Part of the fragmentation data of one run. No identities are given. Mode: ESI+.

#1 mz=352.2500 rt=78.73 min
#m/z,Relative intensity
120.9696,0.04
179.0748,0.04
209.1411,0.08
222.2232,0.07
237.0803,0.04
238.1327,0.03
256.1707,0.03
261.2699,0.04
264.3234,0.04
267.0902,0.07
281.2245,0.03
282.2698,0.05
289.2743,0.03
291.3289,0.09
292.3105,0.32
293.2440,0.11
294.2210,0.18
295.1590,0.10
306.2731,0.07
307.3615,0.07
308.2725,0.07
309.2828,0.07
310.2713,0.10
311.2911,0.03
317.3724,0.12
334.2823,1.00
335.2645,0.60
336.2554,0.04

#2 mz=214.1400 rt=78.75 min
#m/z,Relative intensity
114.0610,0.09
114.9287,0.02
123.1405,0.08
128.0955,0.02
137.1608,0.03
139.1622,0.15
154.0339,0.15
157.1255,0.11
158.0648,0.22
172.1814,0.11
178.0869,0.05
179.1374,0.05
181.0434,0.02
186.2101,0.04
196.1628,0.42
197.1334,1.00

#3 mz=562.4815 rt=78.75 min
#m/z,Relative intensity
95.0855,1.00
97.1011,0.70
102.1280,0.44
109.1009,0.78
111.1173,0.43
123.1169,0.67
133.8572,0.28
147.8617,0.27
177.1601,0.29
228.0821,0.35
354.0612,0.32
371.1987,0.29

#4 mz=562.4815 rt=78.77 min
#m/z,Relative intensity
250.2095,0.04
282.2804,0.05
357.3073,0.07
381.4644,0.05
387.4509,0.04
399.4319,0.04
432.4668,0.04
439.2107,0.04
463.2985,0.04
464.7210,0.04
474.6606,0.07
475.3988,0.06
486.5297,0.06
490.5736,0.04
500.5425,0.04
502.3487,0.21
503.4717,0.11
504.3482,0.26
505.4820,0.13
516.2263,0.04
517.3893,0.06
518.4803,0.09
519.5388,0.04
520.4860,0.10
527.4971,0.11
544.5056,1.00
545.5674,0.98
546.6039,0.05

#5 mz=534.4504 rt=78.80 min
#m/z,Relative intensity
118.8509,0.82
154.0960,0.84
178.0381,0.71
182.9026,0.80
220.8778,1.00
228.0925,0.90
232.9409,0.77
310.9600,0.70
369.1923,0.92
408.0107,0.81
441.8236,0.77

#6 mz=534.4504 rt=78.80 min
#m/z,Relative intensity
209.1068,0.06
252.2343,0.04
255.1502,0.07
267.2595,0.05
271.2762,0.04
322.3102,0.04
327.2476,0.06
329.2238,0.09
347.2016,0.04
414.9625,0.04
439.3922,0.06
444.4421,0.07
446.3806,0.08
447.4987,0.16
460.3800,0.09
471.2666,0.08
474.3844,0.29
476.4314,0.27
477.3485,0.04
490.4802,0.06
492.9348,0.05
493.6591,0.06
498.5468,0.21
499.4676,0.09
505.5113,0.04
516.4703,1.00
517.4917,0.73
518.4474,0.07

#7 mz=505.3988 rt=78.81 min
#m/z,Relative intensity
193.1297,0.04
235.1779,0.03
283.2273,0.04
311.3351,0.06
349.6908,0.04
351.1398,0.07
357.3478,0.04
361.3081,0.03
371.3629,0.04
375.2596,0.03
391.4596,0.05
393.2992,0.03
417.4066,0.05
421.4342,0.03
431.4914,0.05
439.6688,0.03
445.4520,0.25
446.3783,0.05
447.2857,0.14
461.4431,0.04
462.4670,0.04
463.3959,0.04
469.5468,0.11
470.3899,0.04
471.4989,0.05
487.5400,1.00
489.4274,0.03
497.1350,0.11

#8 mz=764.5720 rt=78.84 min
#m/z,Relative intensity
283.0270,0.06
462.2982,0.10
465.5317,0.08
491.4975,0.12
493.5892,0.23
508.5158,0.07
547.6041,0.11
553.4348,0.07
564.6393,0.06
582.6761,0.10
623.6584,0.30
634.3033,0.06
646.5587,0.06
676.7389,0.09
679.4495,0.12
690.4333,0.09
704.6753,0.29
705.7428,0.06
706.7524,0.25
714.9545,0.08
718.7264,0.07
719.5894,0.08
720.7025,0.09
728.8729,0.21
729.7292,0.11
746.1162,0.44
746.8456,0.85
747.7548,1.00

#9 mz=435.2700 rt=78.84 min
#m/z,Relative intensity
95.0859,0.04
98.9843,1.00
123.0810,0.03
123.1171,0.03
138.0004,0.26
138.9847,0.03
162.0001,0.12
179.0269,0.57
180.0103,0.04
181.0235,0.03
193.1696,0.02
197.0376,0.11
208.9531,0.08
210.9498,0.27
212.9469,0.07
322.9145,0.04
323.1061,0.02
377.2130,0.17
379.1661,0.03
394.8452,0.04
399.1773,0.03
417.2964,0.03

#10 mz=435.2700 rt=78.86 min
#m/z,Relative intensity
138.0533,0.05
175.2044,0.07
179.0981,0.29
193.1740,0.06
211.0565,0.08
233.2614,0.04
239.2596,0.07
275.2610,0.05
277.2766,0.07
290.3285,0.05
291.3152,0.06
321.0527,0.18
322.9722,0.51
324.0039,0.07
325.0416,0.24
347.3435,0.07
373.3477,0.05
375.1803,0.27
376.4520,0.06
377.2429,0.39
378.2336,0.05
379.2728,0.15
389.4147,0.10
391.3951,0.09
399.3640,0.14
400.2638,0.06
417.3683,1.00
418.2912,0.21

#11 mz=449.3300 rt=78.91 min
#m/z,Relative intensity
99.1158,0.20
100.1196,0.06
122.9968,0.05
139.8242,0.06
141.1141,0.88
142.1150,0.43
177.1532,0.06
275.3098,0.05
289.1321,0.30
290.1974,0.80
291.1813,0.86
308.2747,0.29
309.2809,0.57
310.3164,0.08
373.7469,0.07
383.3131,0.05
387.3411,0.11
389.4633,0.17
390.3119,0.06
391.2510,0.20
392.3053,0.11
393.3841,0.13
404.2818,0.05
408.4438,0.07
413.4980,0.14
421.4230,0.05
431.5105,1.00
432.3599,0.13

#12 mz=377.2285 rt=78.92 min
#m/z,Relative intensity
93.0704,0.46
95.0858,1.00
99.9447,0.32
107.0856,0.64
109.1012,0.89
119.0849,0.46
121.1005,0.44
123.0803,0.85
123.1164,0.89
135.1167,0.50
138.9835,0.50
147.1160,0.48
149.0235,0.76
149.1333,0.34
176.9441,0.31
179.0867,0.32
265.0516,0.32
279.0549,0.76
309.1864,0.52
311.8069,0.33
335.8314,0.69
359.1866,0.33
359.2361,0.50
359.3044,0.43

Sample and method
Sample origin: Mus musculus; MERS coronavirus
MS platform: LTQ Orbitrap Velos
Study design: Lipidomics of lungs from hDPP4 transgenic mice infected with mouse-adapted icMERS-CoV at two doses, compared with mock-infected controls, sampled on days 2, 4 and 7. The study is part of a multi-omics compendium of host responses to viral infection.
Dose: 5x10^4 pfu
Treatment: icMERS-CoV MA1 infection, 5x10^4 pfu
Strain: C57BL/6J-hDPP4
Method: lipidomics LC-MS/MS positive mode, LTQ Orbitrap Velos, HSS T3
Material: lung
Time: day 7
Project: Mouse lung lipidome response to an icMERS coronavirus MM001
